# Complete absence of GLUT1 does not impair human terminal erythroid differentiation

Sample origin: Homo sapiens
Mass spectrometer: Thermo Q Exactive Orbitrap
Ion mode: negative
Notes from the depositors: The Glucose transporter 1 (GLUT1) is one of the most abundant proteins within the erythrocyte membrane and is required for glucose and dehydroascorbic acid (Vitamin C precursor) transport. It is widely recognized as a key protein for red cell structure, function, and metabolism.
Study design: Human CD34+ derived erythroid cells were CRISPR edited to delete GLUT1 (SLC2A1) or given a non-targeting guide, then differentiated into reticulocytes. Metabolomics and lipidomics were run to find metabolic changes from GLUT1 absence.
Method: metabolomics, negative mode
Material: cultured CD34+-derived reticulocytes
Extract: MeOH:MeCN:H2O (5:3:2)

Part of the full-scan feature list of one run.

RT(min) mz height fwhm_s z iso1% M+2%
3.23 243.160 7.4e3 8 - - -
3.23 161.099 7.3e3 4 - - -
3.23 720.150 7.1e3 8 - - -
3.23 213.076 7.1e3 8 - - -
3.23 132.922 7.1e3 5 - - -
3.23 201.905 6.0e3 6 - - -
3.23 391.289 5.9e3 4 - - -
3.24 536.380 6.1e4 35 1 29 -
3.24 705.571 4.6e4 22 1 44 -
3.24 560.329 3.5e4 21 - - -
3.24 703.597 3.3e4 27 - - -
3.24 293.179 3.2e4 35 - - -
3.24 786.530 2.8e4 4 - - -
3.24 570.465 2.5e4 5 - - -
3.24 700.481 2.3e4 4 - - -
3.24 295.264 1.7e4 3 - - -
3.24 126.903 1.7e4 18 - - -
3.24 864.447 1.6e4 6 1 48 -
3.24 696.454 1.4e4 8 - - -
3.24 722.470 1.3e4 5 - - -
3.24 508.340 1.3e4 14 - - -
3.24 431.211 1.0e4 3 - - -
3.24 221.081 9.4e3 4 - - -
3.24 700.983 9.3e3 4 - - -
3.24 535.351 8.8e3 7 - - -
3.24 499.090 8.7e3 11 - - -
3.24 755.526 8.7e3 6 - - -
3.24 173.117 8.0e3 9 - - -
3.24 822.648 7.9e3 5 - - -
3.24 596.347 7.6e3 4 - - -
3.24 570.368 7.4e3 6 - - -
3.24 572.462 7.2e3 4 - - -
3.24 79.956 7.0e3 13 - - -
3.24 443.259 7.0e3 3 - - -
3.24 645.130 6.9e3 3 - - -
3.24 140.034 6.8e3 5 - - -
3.24 367.215 6.7e3 2 - - -
3.24 598.370 6.2e3 7 - - -
3.24 790.595 6.1e3 6 - - -
3.24 337.205 6.0e3 4 - - -
3.24 152.001 5.7e3 5 - - -
3.25 586.355 1.8e4 15 - - -
3.25 160.910 1.3e4 40 - - -
3.25 745.137 8.4e3 7 - - -
3.25 255.087 7.4e3 6 - - -
3.25 144.065 6.1e3 7 - - -
3.25 112.998 5.8e3 10 - - -
3.25 514.359 5.3e3 5 - - -
3.26 122.974 1.7e4 27 - - -
3.26 158.911 1.4e4 41 - - -
3.26 271.228 1.3e4 6 - - -
3.26 580.494 1.1e4 3 - - -
3.26 571.469 1.0e4 4 - - -
3.26 844.480 1.0e4 8 - - -
3.26 158.081 9.1e3 12 - - -
3.26 412.171 8.3e3 6 - - -
3.26 99.007 7.9e3 15 - - -
3.26 330.291 6.6e3 2 - - -
3.27 131.034 9.0e3 22 - - -
3.27 150.001 6.9e3 9 - - -
3.27 190.014 4.7e3 3 - - -
3.27 271.119 7.4e3 3 - - -
3.27 98.970 7.3e3 4 - - -
3.28 709.463 1.6e4 6 - - -
3.28 363.185 8.1e3 4 - - -
3.28 749.589 4.7e3 4 - - -
3.29 239.128 7.8e3 7 - - -
3.29 351.072 6.9e3 8 - - -
3.29 179.988 5.6e3 4 - - -
3.30 156.995 6.1e3 2 - - -
3.31 819.551 5.9e3 5 - - -
3.31 780.565 5.3e3 3 - - -
3.31 776.550 1.5e4 11 - - -
3.31 718.486 1.2e4 8 - - -
3.31 135.044 9.2e3 14 - - -
3.31 822.649 6.8e3 2 - - -
3.31 790.595 5.2e3 4 - - -
3.31 525.310 5.0e3 3 - - -
3.32 621.286 1.5e4 2 - - -
3.32 359.295 1.2e4 2 - - -
3.32 741.498 9.5e3 8 - - -
3.32 647.305 7.4e3 6 - - -
3.32 824.577 6.7e3 7 - - -
3.32 823.580 6.7e3 7 - - -
3.32 161.099 6.5e3 4 - - -
3.32 257.139 6.2e3 8 - - -
3.32 282.252 6.1e3 2 - - -
3.32 423.073 6.0e3 6 - - -
3.32 828.572 5.7e3 3 - - -
3.33 775.549 1.6e4 9 - - -
3.33 295.264 1.4e4 3 - - -
3.33 316.779 8.3e3 19 - - -
3.33 96.007 7.8e3 9 - - -
3.33 113.059 7.0e3 7 - - -
3.33 199.850 7.9e3 5 - - -
3.33 113.023 6.4e3 4 - - -
3.34 611.328 8.0e3 8 - - -
3.34 399.251 7.4e3 2 - - -
3.34 183.004 5.7e3 5 - - -
3.35 803.562 6.7e3 8 - - -
3.35 135.049 5.2e3 2 - - -
3.36 760.512 6.8e3 4 - - -
3.37 547.250 1.9e4 2 - - -
3.37 369.301 1.3e4 3 - - -
3.37 116.893 7.4e3 3 - - -
3.37 391.289 6.0e3 6 - - -
3.37 128.931 5.6e3 4 - - -
3.37 144.065 5.1e3 2 - - -
3.37 259.118 4.7e3 4 - - -
3.37 136.897 2.6e4 3 - - -
3.37 102.018 1.1e4 42 - - -
3.37 127.039 9.8e3 15 - - -
3.37 511.273 9.2e3 2 - - -
3.37 102.955 9.0e3 18 - - -
3.37 353.342 8.7e3 5 - - -
3.37 718.486 7.3e3 6 - - -
3.37 73.028 7.1e3 10 - - -
3.37 704.470 6.6e3 5 - - -
3.37 145.086 5.9e3 8 - - -
3.37 68.012 5.7e3 7 - - -
3.37 349.055 5.6e3 3 - - -
3.37 299.149 5.5e3 3 - - -
3.37 112.014 5.4e3 5 - - -
3.38 90.026 7.0e3 6 - - -
3.38 103.038 6.4e3 4 - - -
3.38 80.963 6.3e3 13 - - -
3.38 742.500 6.3e3 2 - - -
3.38 181.024 5.5e3 3 - - -
3.39 168.029 7.5e3 6 - - -
3.39 683.447 6.7e3 5 - - -
3.39 144.044 6.7e3 5 - - -
3.40 357.122 7.6e3 4 - - -
3.40 96.007 7.5e3 4 - - -
3.40 113.925 6.5e3 4 - - -
3.41 159.029 9.1e3 10 - - -
3.41 161.044 7.1e3 11 - - -
3.41 213.076 6.5e3 4 - - -
3.42 702.543 1.2e4 6 - - -
3.42 796.546 7.8e3 5 - - -
3.42 112.002 6.6e3 8 - - -
3.42 793.534 6.5e3 10 - - -
3.42 321.210 4.6e3 3 - - -
3.42 573.108 7.6e3 6 - - -
3.42 684.590 7.5e3 4 - - -
3.42 88.039 6.7e3 2 - - -
3.42 142.943 6.2e3 2 - - -
3.43 146.965 1.1e4 19 - - -
3.43 595.889 9.4e3 5 - - -
3.43 760.512 8.7e3 2 - - -
3.43 239.128 8.3e3 6 - - -
3.43 797.554 7.7e3 4 - - -
3.43 535.350 7.6e3 5 - - -
3.43 199.850 7.4e3 5 - - -
3.43 700.983 6.9e3 2 - - -
3.43 341.195 6.2e3 4 - - -
3.43 255.196 5.4e3 5 - - -
3.44 643.575 8.0e3 9 - - -
3.44 771.573 6.7e3 6 - - -
3.44 170.045 6.0e3 6 - - -
3.44 215.032 6.0e3 6 - - -
3.44 229.144 5.9e3 6 - - -
3.44 780.566 6.8e3 4 - - -
3.44 241.108 6.0e3 12 - - -
3.45 682.550 7.6e3 8 - - -
3.45 243.123 5.8e3 7 - - -
3.46 162.912 1.7e4 35 - - -
3.46 132.922 8.4e3 18 - - -
3.46 112.998 8.0e3 7 - - -
3.46 99.043 7.6e3 10 - - -
3.46 828.572 6.8e3 4 - - -
3.46 596.121 6.3e3 5 - - -
3.46 330.291 6.3e3 4 - - -
3.46 309.174 1.9e4 10 - - -
3.46 313.165 8.9e3 13 - - -
3.46 366.165 8.3e3 4 - - -
3.46 755.526 8.0e3 12 - - -
3.46 257.103 7.6e3 18 - - -
3.46 179.988 7.5e3 4 - - -
3.46 823.645 7.2e3 6 - - -
3.47 125.898 1.3e4 13 - - -
3.47 135.044 9.4e3 9 - - -
3.47 103.038 6.7e3 6 - - -
3.47 111.007 6.7e3 6 - - -
3.47 202.969 6.1e3 4 - - -
3.47 273.075 5.7e3 3 - - -
3.47 187.133 5.4e3 5 - - -
3.48 287.994 1.8e4 48 - - -
3.48 758.659 1.4e4 4 - - -
3.48 201.905 9.0e3 13 - - -
3.48 473.219 8.0e3 7 - - -
3.48 161.099 6.6e3 7 - - -
3.48 418.343 5.8e3 6 - - -
3.48 925.844 1.5e4 4 - - -
3.48 567.535 1.4e4 2 - - -
3.48 311.117 6.2e3 4 - - -
3.49 379.252 6.0e4 3 1 21 -
3.49 329.269 5.1e4 3 1 15 -
3.49 383.189 3.2e4 3 - - -
3.49 445.371 2.6e4 3 - - -
3.49 319.240 2.2e4 3 - - -
3.49 523.349 1.2e4 3 - - -
3.49 96.007 1.0e4 4 - - -
3.49 161.044 9.6e3 5 - - -
3.49 369.258 8.1e3 3 - - -
3.49 367.215 6.0e3 3 - - -
3.50 351.251 2.2e4 3 - - -
3.50 341.222 1.4e4 4 - - -
3.50 757.656 2.6e4 4 - - -
3.50 589.468 2.1e4 4 1 50 -
3.50 174.933 1.1e4 20 - - -
3.50 926.846 8.0e3 3 - - -
3.50 229.066 7.9e3 2 - - -
3.50 158.081 7.5e3 7 - - -
3.50 191.073 6.8e3 7 - - -
3.50 793.536 5.5e3 3 - - -
3.51 340.203 1.7e4 12 - - -
3.51 586.356 8.6e3 4 - - -
3.51 173.117 8.5e3 10 - - -
3.51 139.013 7.4e3 7 - - -
3.51 135.049 7.4e3 5 - - -
3.51 90.026 7.2e3 6 - - -
3.51 197.013 6.9e3 12 - - -
3.51 203.074 6.2e3 11 - - -
3.51 273.097 5.8e3 5 - - -
3.52 150.888 5.9e3 3 - - -
3.52 135.919 5.8e3 5 - - -
3.52 177.058 5.8e3 6 - - -
3.52 119.945 1.8e4 18 - - -
3.52 615.360 7.5e3 5 - - -
3.52 73.028 7.4e3 6 - - -
3.53 142.943 7.7e3 7 - - -
3.54 309.280 2.9e4 4 - - -
3.54 215.032 7.9e3 6 - - -
3.54 838.432 7.8e3 3 - - -
3.54 152.001 6.1e3 4 - - -
3.56 173.063 8.2e3 13 - - -
3.56 682.549 8.1e3 3 - - -
3.56 561.333 6.3e3 4 - - -
3.56 136.862 2.4e4 7 - - -
3.56 497.092 1.6e4 15 - - -
3.56 565.261 1.4e4 2 - - -
3.56 536.405 7.8e3 3 - - -
3.56 707.574 7.2e3 4 - - -
3.56 327.180 6.6e3 8 - - -
3.56 118.028 4.3e3 3 - - -
3.57 620.424 9.2e3 4 - - -
3.57 797.553 7.0e3 2 - - -
3.58 609.392 4.4e4 4 1 38 26
3.58 573.108 8.0e3 5 - - -
3.58 257.939 1.4e4 7 - - -
3.58 633.438 8.2e3 2 - - -
3.59 134.864 4.6e4 30 - - -
3.59 513.358 2.0e4 25 - - -
3.59 163.042 8.6e3 18 - - -
3.59 201.905 6.5e3 2 - - -
3.59 112.014 6.5e3 3 - - -
3.59 403.288 6.1e3 4 - - -
3.60 593.406 1.2e4 2 - - -
3.61 84.027 9.5e3 3 - - -
3.61 114.948 4.6e4 38 - - -
3.61 125.899 2.0e4 12 - - -
3.61 383.316 1.3e4 3 - - -
3.61 127.896 1.2e4 11 - - -
3.61 111.007 1.1e4 3 - - -
3.61 849.596 9.8e3 14 - - -
3.62 156.943 5.9e4 47 - - -
3.62 393.296 1.5e4 10 - - -
3.62 691.463 1.4e4 3 - - -
3.62 347.093 1.2e4 11 - - -
3.62 97.930 1.1e4 8 - - -
3.62 363.185 1.1e4 3 - - -
3.63 129.054 4.9e4 13 - - -
3.63 682.590 4.2e4 8 1 42 -
3.63 593.445 3.1e4 2 - - -
3.63 557.468 2.1e4 3 - - -
3.63 572.481 1.9e4 3 - - -
3.63 706.483 1.8e4 3 - - -
3.63 117.054 1.7e4 10 - - -
3.63 335.295 1.4e4 2 - - -
3.63 136.963 1.4e4 6 - - -
3.63 704.973 1.4e4 7 - - -
3.63 838.432 1.3e4 7 - - -
3.63 138.895 1.2e4 3 - - -
3.63 499.090 1.1e4 5 - - -
3.63 287.113 1.0e4 5 - - -
3.63 395.389 9.6e3 7 - - -
3.63 103.038 9.5e3 4 - - -
3.63 213.076 8.5e3 4 - - -
3.63 501.268 1.8e4 3 - - -
3.63 655.456 1.8e4 9 - - -
3.63 255.088 1.1e4 4 - - -
3.64 240.076 2.5e4 17 - - -
3.64 597.368 2.4e4 6 - - -
3.64 726.496 1.9e4 3 - - -
3.64 451.291 1.8e4 7 - - -
3.64 755.526 1.7e4 7 - - -
3.64 311.117 1.5e4 6 - - -
3.64 343.267 1.4e4 9 - - -
3.64 793.535 1.1e4 6 - - -
3.64 848.590 9.4e3 5 - - -
3.65 241.073 5.5e4 9 - - -
3.65 580.359 4.4e4 8 - - -
3.65 722.471 2.5e4 7 - - -
3.65 100.924 2.4e4 11 - - -
3.65 704.470 2.2e4 4 - - -
3.65 173.063 1.8e4 4 - - -
3.65 562.351 1.5e4 8 - - -
3.65 253.093 1.3e4 5 - - -
3.65 425.363 1.3e4 1 - - -
3.65 441.262 1.1e4 5 - - -
3.65 589.335 5.5e4 7 1 42 -
3.65 961.604 4.8e4 2 1 64 -
3.65 619.421 2.6e4 3 1 46 -
3.65 821.647 2.0e4 8 - - -
3.65 475.382 1.9e4 6 - - -
3.65 378.293 1.7e4 7 - - -
3.65 647.306 1.1e4 7 - - -
3.65 250.144 1.1e4 6 - - -
3.65 130.049 8.5e3 3 - - -
3.66 705.480 5.2e4 7 - - -
3.66 696.453 3.4e4 3 - - -
3.66 513.357 2.9e4 5 - - -
3.66 454.273 2.7e4 8 - - -
3.66 718.989 2.0e4 6 - - -
3.66 792.532 1.7e4 8 - - -
3.66 97.064 1.6e4 3 - - -
3.66 679.965 1.4e4 2 - - -
3.66 411.234 1.1e4 7 - - -
3.66 757.525 1.1e4 6 - - -
3.66 913.583 4.3e4 2 1 51 -
3.66 237.098 3.5e4 8 - - -
3.66 721.147 1.5e4 7 - - -
3.66 515.281 1.4e4 5 - - -
3.66 547.421 1.3e4 7 - - -
3.66 203.074 1.0e4 4 - - -
3.67 588.341 6.1e4 7 - - -
3.67 419.151 5.8e4 8 1 28 50
3.67 409.311 5.7e4 3 1 29 -
3.67 703.598 5.5e4 7 - - -
3.67 221.121 5.4e4 7 - - -
3.67 411.169 5.0e4 9 1 26 -
3.67 725.993 4.6e4 7 - - -
3.67 444.244 4.4e4 8 - - -
3.67 171.047 4.3e4 8 - - -
3.67 407.265 4.2e4 7 1 28 -
3.67 653.459 3.7e4 11 - - -
3.67 329.288 3.7e4 6 - - -
3.67 241.217 3.1e4 12 - - -
3.67 446.241 2.1e4 5 - - -
3.67 168.998 2.0e4 10 - - -
3.67 221.066 1.9e4 16 - - -
3.67 157.049 1.8e4 11 - - -
3.67 135.044 1.7e4 11 - - -
3.67 486.272 1.7e4 3 - - -
3.67 207.105 1.6e4 11 - - -
3.67 150.988 1.6e4 9 - - -
3.67 257.103 1.5e4 4 - - -
3.67 357.122 1.5e4 7 - - -
3.67 161.099 1.4e4 6 - - -
3.67 571.111 1.3e4 11 - - -
3.67 137.985 1.3e4 9 - - -
3.67 159.101 1.2e4 6 - - -
3.67 241.108 1.2e4 4 - - -
3.67 525.310 1.1e4 9 - - -
3.67 549.383 1.1e4 3 - - -
3.67 468.288 1.1e4 5 - - -
3.67 215.128 1.0e4 3 - - -
3.67 164.034 9.9e3 2 - - -
3.67 227.128 8.6e3 3 - - -
3.68 281.248 4.7e4 11 - - -
3.68 450.296 3.8e4 7 - - -
3.68 425.185 2.7e4 7 - - -
3.68 297.243 2.2e4 8 - - -
3.68 369.301 1.8e4 3 - - -
3.68 585.527 1.6e4 7 - - -
3.68 273.134 1.5e4 8 - - -
3.68 596.391 1.5e4 7 - - -
3.68 487.268 1.4e4 13 - - -
3.68 682.550 1.4e4 6 - - -
3.68 279.233 1.3e4 5 - - -
3.68 395.239 1.3e4 4 - - -
3.68 719.149 3.1e4 5 1 49 -
3.68 200.985 2.1e4 8 - - -
3.68 299.098 2.0e4 16 - - -
3.68 678.454 1.6e4 7 - - -
3.68 876.506 1.2e4 2 - - -
3.69 363.185 1.2e4 2 - - -
3.69 108.900 4.8e4 10 - - -
3.69 307.194 3.2e4 9 - - -
3.69 175.078 2.1e4 13 - - -
3.69 248.080 1.8e4 7 - - -
3.69 185.154 1.6e4 15 - - -
3.69 271.228 9.7e3 4 - - -
3.70 794.546 5.4e4 7 1 58 54
3.70 671.447 5.0e4 7 2 69 -
3.70 569.328 4.5e4 13 - - -
3.70 709.463 4.4e4 2 2 79 -
3.70 143.070 4.0e4 11 - - -
3.70 467.286 4.0e4 7 - - -
3.70 485.270 3.5e4 22 - - -
